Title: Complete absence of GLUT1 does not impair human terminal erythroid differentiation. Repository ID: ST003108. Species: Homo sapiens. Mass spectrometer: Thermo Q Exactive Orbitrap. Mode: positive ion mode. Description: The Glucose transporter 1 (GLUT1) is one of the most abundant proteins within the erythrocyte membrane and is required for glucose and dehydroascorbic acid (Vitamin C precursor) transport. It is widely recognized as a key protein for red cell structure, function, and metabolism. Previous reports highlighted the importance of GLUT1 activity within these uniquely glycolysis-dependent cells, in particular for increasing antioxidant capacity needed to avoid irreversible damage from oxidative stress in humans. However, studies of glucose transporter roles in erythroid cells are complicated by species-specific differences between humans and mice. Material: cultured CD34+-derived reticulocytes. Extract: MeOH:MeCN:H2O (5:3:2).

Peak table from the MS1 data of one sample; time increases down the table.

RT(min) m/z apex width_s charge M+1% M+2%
4.00 172.9906 9.1e4 8 - - -
4.00 290.8868 8.9e4 6 - - -
4.00 163.9648 8.8e4 10 - - -
4.00 714.7257 8.3e4 2 - - -
4.00 127.4573 6.6e4 8 - - -
4.00 113.9408 1.4e5 5 - - -
4.00 130.9330 9.2e4 9 - - -
4.00 87.5050 6.0e4 16 - - -
4.01 152.4773 2.4e5 15 - - -
4.01 166.9907 2.0e5 12 - - -
4.01 68.4959 1.9e5 11 - - -
4.01 152.9624 1.4e5 11 - - -
4.01 110.9410 1.0e5 18 - - -
4.01 137.9641 2.6e5 20 - - -
4.01 262.8773 1.2e5 7 - - -
4.01 244.9072 8.7e4 9 - - -
4.01 193.4328 8.5e4 2 - - -
4.01 201.8648 6.7e4 8 - - -
4.01 254.8437 5.9e4 6 - - -
4.02 92.0069 2.8e5 6 - - -
4.02 179.0926 1.2e5 3 - - -
4.02 100.0761 7.3e4 1 - - -
4.02 94.9463 6.6e4 6 - - -
4.02 102.1282 5.5e4 12 - - -
4.02 178.9492 4.6e4 7 - - -
4.02 194.9465 4.5e4 8 - - -
4.02 151.9406 3.3e4 9 - - -
4.02 120.9652 5.7e4 8 - - -
4.03 121.9663 3.0e5 15 - - -
4.03 142.9666 1.4e5 14 - - -
4.03 183.9618 8.5e4 3 - - -
4.03 83.9305 6.9e4 22 - - -
4.03 364.7975 5.5e4 3 - - -
4.03 245.8548 5.3e4 7 - - -
4.03 70.9587 3.6e4 2 - - -
4.04 127.9722 2.4e5 11 - - -
4.04 200.9722 1.9e5 38 - - -
4.04 234.9562 1.8e5 21 - - -
4.04 124.9777 1.1e5 11 - - -
4.04 225.8891 1.0e5 14 - - -
4.04 123.9486 6.1e4 6 - - -
4.04 118.9429 5.8e4 11 - - -
4.04 135.9276 4.4e4 5 - - -
4.04 77.5011 1.8e5 14 - - -
4.04 90.9483 1.0e5 26 - - -
4.04 283.9106 5.1e4 6 - - -
4.04 118.9601 4.7e4 8 - - -
4.04 148.9532 4.3e4 10 - - -
4.04 66.9518 3.2e4 4 - - -
4.04 79.5010 3.1e4 3 - - -
4.05 137.4828 3.9e4 3 - - -
4.05 93.0053 3.9e4 4 - - -
4.05 89.4843 2.8e4 2 - - -
4.06 125.9864 2.4e5 19 - - -
4.06 85.9462 8.6e4 16 - - -
4.06 215.4597 5.4e4 6 - - -
4.07 113.5187 3.7e4 2 - - -
4.07 147.9836 3.7e4 2 - - -
4.07 358.4669 3.6e4 9 - - -
4.07 295.1100 3.4e4 2 - - -
4.07 191.9345 2.7e4 4 - - -
4.07 95.0444 4.3e4 7 - - -
4.07 234.9471 3.6e4 25 - - -
4.07 271.8942 3.3e4 5 - - -
4.08 117.9669 9.0e4 12 - - -
4.08 126.9644 8.9e4 17 - - -
4.09 267.9007 4.5e4 8 - - -
4.09 206.9382 4.1e4 7 - - -
4.09 94.5474 3.5e4 4 - - -
4.09 239.1058 3.3e4 21 - - -
4.09 255.9387 3.1e4 4 - - -
4.10 112.5201 1.4e5 4 - - -
4.10 87.5064 9.8e4 5 - - -
4.10 92.0066 9.5e4 4 - - -
4.10 74.0330 5.4e4 4 - - -
4.10 345.8934 4.9e4 16 - - -
4.10 149.9665 4.4e4 17 - - -
4.10 413.2657 3.2e4 11 - - -
4.10 284.9101 2.9e4 4 - - -
4.10 199.9877 2.0e5 12 - - -
4.10 190.9929 7.1e4 9 - - -
4.10 311.4530 5.4e4 9 - - -
4.10 136.4625 4.8e4 6 - - -
4.10 227.9825 3.5e4 10 - - -
4.10 108.5249 3.2e4 2 - - -
4.11 234.9331 3.5e4 11 - - -
4.11 71.9302 2.8e4 7 - - -
4.11 101.0121 8.0e4 5 - - -
4.11 251.9286 6.9e4 13 - - -
4.11 295.1101 2.3e4 13 - - -
4.12 224.8815 4.2e4 12 - - -
4.12 129.9517 2.3e4 11 - - -
4.12 138.9721 2.1e4 4 - - -
4.13 204.0866 5.8e4 11 - - -
4.13 217.9491 3.8e4 6 - - -
4.13 80.9962 2.8e4 3 - - -
4.13 127.4573 2.7e4 2 - - -
4.13 301.1408 2.5e4 15 - - -
4.13 254.0835 2.4e4 16 - - -
4.13 702.2124 2.3e4 8 - - -
4.13 171.9928 2.2e5 25 - - -
4.13 136.0618 1.9e5 24 - - -
4.13 92.0069 8.6e4 4 - - -
4.13 203.9517 4.4e4 9 - - -
4.13 243.8835 3.2e4 9 - - -
4.14 117.9351 1.1e5 24 - - -
4.14 102.0135 8.8e4 15 - - -
4.14 261.4908 2.9e4 8 - - -
4.14 215.9797 2.6e4 1 - - -
4.14 610.1836 2.2e4 3 - - -
4.14 87.5062 9.9e4 5 - - -
4.14 145.9297 6.4e4 26 - - -
4.14 66.9517 2.2e4 3 - - -
4.15 121.9718 9.9e4 22 - - -
4.15 86.5063 6.0e4 18 - - -
4.15 208.9436 4.7e4 29 - - -
4.15 281.9458 3.2e4 11 - - -
4.15 662.0071 2.5e4 7 - - -
4.15 554.1750 2.4e4 2 - - -
4.15 131.9510 2.1e4 3 - - -
4.15 301.4738 8.5e4 16 - - -
4.15 236.9384 7.1e4 22 - - -
4.15 328.4333 6.7e4 12 - - -
4.15 177.0644 5.8e4 12 - - -
4.15 184.9608 3.7e4 20 - - -
4.15 537.1658 3.4e4 3 - - -
4.15 135.9275 2.9e4 4 - - -
4.15 123.9486 2.3e4 3 - - -
4.15 76.0023 2.3e4 3 - - -
4.15 152.9724 2.0e4 7 - - -
4.15 238.9274 1.9e4 4 - - -
4.16 211.9404 4.6e4 12 - - -
4.16 147.9449 2.8e4 8 - - -
4.17 348.9468 6.9e4 8 - - -
4.17 226.9543 3.1e4 12 - - -
4.17 160.9837 2.1e4 1 - - -
4.17 295.8965 1.9e4 2 - - -
4.17 83.0383 3.9e4 15 - - -
4.17 285.9170 2.2e4 14 - - -
4.18 210.9327 2.0e4 16 - - -
4.18 156.9660 1.3e5 25 - - -
4.18 87.5063 1.1e5 6 - - -
4.18 280.9605 7.6e4 17 - - -
4.18 163.9980 2.0e4 8 - - -
4.18 283.2629 1.6e4 2 - - -
4.18 125.0711 1.6e4 2 - - -
4.19 88.0049 2.2e5 27 - - -
4.20 140.0818 1.6e5 2 - - -
4.20 351.4362 3.2e4 10 - - -
4.20 108.5179 2.9e4 16 - - -
4.20 72.0452 2.2e4 3 - - -
4.20 607.9220 1.7e4 16 - - -
4.21 73.0476 2.4e4 3 - - -
4.21 226.0523 1.8e4 17 - - -
4.21 138.9720 1.6e4 6 - - -
4.22 164.9950 1.6e4 4 - - -
4.22 125.0234 1.8e4 3 - - -
4.22 299.9126 1.6e4 2 - - -
4.22 296.8594 1.3e4 2 - - -
4.23 303.8835 1.8e4 12 - - -
4.23 146.9612 1.7e4 9 - - -
4.23 606.9194 9.9e4 21 - - -
4.23 337.4386 3.6e4 12 - - -
4.23 127.4722 2.7e4 7 - - -
4.23 217.9491 2.1e4 5 - - -
4.23 232.9800 1.7e4 2 - - -
4.24 86.0071 1.6e5 29 - - -
4.24 140.9663 1.8e4 3 - - -
4.25 92.0069 2.6e4 6 - - -
4.27 140.0818 2.5e5 2 - - -
4.27 122.0716 3.1e4 2 - - -
4.27 179.0926 2.2e4 2 - - -
4.27 118.0688 1.7e4 4 - - -
4.27 100.0398 6.8e4 3 - - -
4.27 578.9246 3.8e4 20 - - -
4.28 87.5062 7.9e4 5 - - -
4.28 135.9274 1.8e4 3 - - -
4.29 101.0121 3.8e4 10 - - -
4.29 131.0815 1.9e4 2 - - -
4.29 192.9794 1.5e4 27 - - -
4.29 163.9980 1.3e4 7 - - -
4.30 435.9488 1.8e4 15 - - -
4.30 149.9528 1.4e4 15 - - -
4.30 114.9485 1.3e4 5 - - -
4.31 114.0553 1.9e4 10 - - -
4.31 193.9206 1.7e4 21 - - -
4.31 560.9140 1.2e4 4 - - -
4.31 89.9405 5.5e4 41 - - -
4.31 462.1461 2.5e4 17 - - -
4.31 187.9597 2.2e4 15 - - -
4.31 261.9946 1.8e4 4 - - -
4.31 156.9825 1.7e4 31 - - -
4.31 194.1176 1.7e4 14 - - -
4.31 232.9800 1.6e4 19 - - -
4.31 394.9224 1.5e4 3 - - -
4.31 238.9274 1.4e4 6 - - -
4.31 131.9670 1.3e4 8 - - -
4.31 141.9354 1.2e4 3 - - -
4.32 70.5151 1.5e4 6 - - -
4.33 131.9510 1.6e4 23 - - -
4.33 69.4961 1.5e4 4 - - -
4.33 215.9116 1.2e4 21 - - -
4.34 331.9152 1.3e4 5 - - -
4.35 184.1445 1.1e4 8 - - -
4.36 97.0100 2.1e4 7 - - -
4.36 206.0668 1.4e4 10 - - -
4.38 201.9720 1.1e4 8 - - -
4.39 144.1382 1.2e4 5 - - -
4.40 140.9855 1.1e4 9 - - -
4.41 508.1880 9.0e3 4 - - -
4.42 141.9355 1.1e4 6 - - -
4.43 87.5064 5.4e4 10 - - -
4.43 155.9935 1.4e4 5 - - -
4.43 152.9725 1.1e4 5 - - -
4.43 84.9383 9.6e3 5 - - -
4.43 183.1016 9.0e3 2 - - -
4.45 213.1847 9.6e3 3 - - -
4.45 133.1013 1.0e4 4 - - -
4.46 131.9671 1.2e4 10 - - -
4.49 131.9700 9.0e3 7 - - -
4.49 97.0100 1.6e4 4 - - -
4.50 211.9311 9.0e3 4 - - -
4.50 187.9238 8.9e3 7 - - -
4.53 83.0395 1.3e4 14 - - -
4.55 140.9663 8.2e3 6 - - -
4.55 109.0288 8.5e3 6 - - -
4.55 156.9746 8.4e3 4 - - -
4.56 97.0096 1.4e4 6 - - -
4.56 743.1933 8.9e3 10 - - -
4.57 74.0690 1.1e4 18 - - -
4.57 508.1882 8.5e3 8 - - -
4.58 211.9312 8.6e3 5 - - -
4.59 296.2217 9.9e3 9 - - -
4.59 198.0007 8.7e3 7 - - -
4.59 173.1172 7.9e3 4 - - -
4.60 372.5446 1.8e4 15 - - -
4.60 148.9532 8.2e3 5 - - -
4.61 135.9257 8.6e3 6 - - -
4.61 106.0503 7.6e3 3 - - -
4.61 289.2009 7.0e3 4 - - -
4.62 103.0507 1.1e4 27 - - -
4.62 132.9307 8.9e3 7 - - -
4.63 187.1341 8.8e3 12 - - -
4.63 607.9221 7.5e3 4 - - -
4.64 197.1536 9.6e3 16 - - -
4.64 151.0417 8.1e3 6 - - -
4.67 103.0395 1.1e4 16 - - -
4.67 91.0509 9.3e3 8 - - -
4.67 137.0596 8.7e3 8 - - -
4.67 83.0499 8.5e3 5 - - -
4.67 91.0569 8.2e3 11 - - -
4.67 213.1484 7.4e3 4 - - -
4.68 117.0913 9.7e3 24 - - -
4.68 151.1480 9.5e3 17 - - -
4.68 662.0073 8.9e3 4 - - -
4.68 313.2733 8.8e3 6 - - -
4.68 152.0706 8.6e3 4 - - -
4.68 113.0350 1.1e4 6 - - -
4.68 168.9896 1.1e4 19 - - -
4.69 114.9612 8.6e3 4 - - -
4.70 521.1359 8.6e3 7 - - -
4.70 153.9590 8.0e3 9 - - -
4.71 88.1128 1.1e4 16 - - -
4.71 429.0883 9.2e3 13 - - -
4.71 115.0382 8.2e3 4 - - -
4.73 90.0090 2.2e4 5 - - -
4.74 684.2024 8.8e3 6 - - -
4.74 163.0752 9.9e3 26 - - -
4.74 128.1071 9.0e3 12 - - -
4.74 213.1596 8.6e3 9 - - -
4.74 759.2218 8.2e3 7 - - -
4.74 181.1224 7.8e3 4 - - -
4.75 141.1273 1.3e4 5 - - -
4.75 662.0074 1.0e4 5 - - -
4.75 97.0097 9.0e3 5 - - -
4.75 70.9427 7.8e3 4 - - -
4.75 538.1628 7.6e3 4 - - -
4.75 221.0843 7.2e3 4 - - -
4.77 703.2129 8.8e3 6 - - -
4.77 296.2217 8.7e3 3 - - -
4.77 135.0806 8.4e3 12 - - -
4.77 129.0527 8.4e3 6 - - -
4.77 129.1387 8.0e3 5 - - -
4.78 109.0288 7.7e3 10 - - -
4.79 195.1379 7.7e3 6 - - -
4.79 226.9544 7.2e3 3 - - -
4.80 113.0349 9.5e3 5 - - -
4.80 146.0811 9.0e3 3 - - -
4.81 97.0095 1.0e4 5 - - -
4.84 70.5151 1.1e4 12 - - -
4.84 83.0499 7.6e3 7 - - -
4.85 91.0579 8.7e3 6 - - -
4.86 106.0503 8.7e3 6 - - -
4.86 313.2733 7.7e3 2 - - -
4.87 184.1444 8.3e3 3 - - -
4.87 115.0393 8.2e3 9 - - -
4.87 154.0973 9.6e3 7 - - -
4.87 120.0558 8.9e3 6 - - -
4.87 152.0473 7.3e3 5 - - -
4.88 91.0508 9.5e3 8 - - -
4.88 103.0394 8.5e3 7 - - -
4.88 296.2216 6.9e3 6 - - -
4.89 112.0636 8.9e3 7 - - -
4.89 70.0741 8.5e3 13 - - -
4.90 172.1694 7.5e3 7 - - -
4.90 82.0659 7.5e3 9 - - -
4.91 538.1631 8.3e3 6 - - -
4.91 356.0687 7.2e3 5 - - -
4.92 282.2214 6.8e3 4 - - -
4.93 146.0811 7.8e3 3 - - -
4.93 555.1763 7.4e3 5 - - -
4.93 237.1120 7.2e3 9 - - -
4.94 124.9565 9.4e3 5 - - -
4.94 521.1353 8.2e3 9 - - -
4.94 165.0911 8.0e3 8 - - -
4.94 703.2138 9.9e3 5 - - -
4.95 119.0857 7.9e3 6 - - -
4.96 91.0573 9.5e3 5 - - -
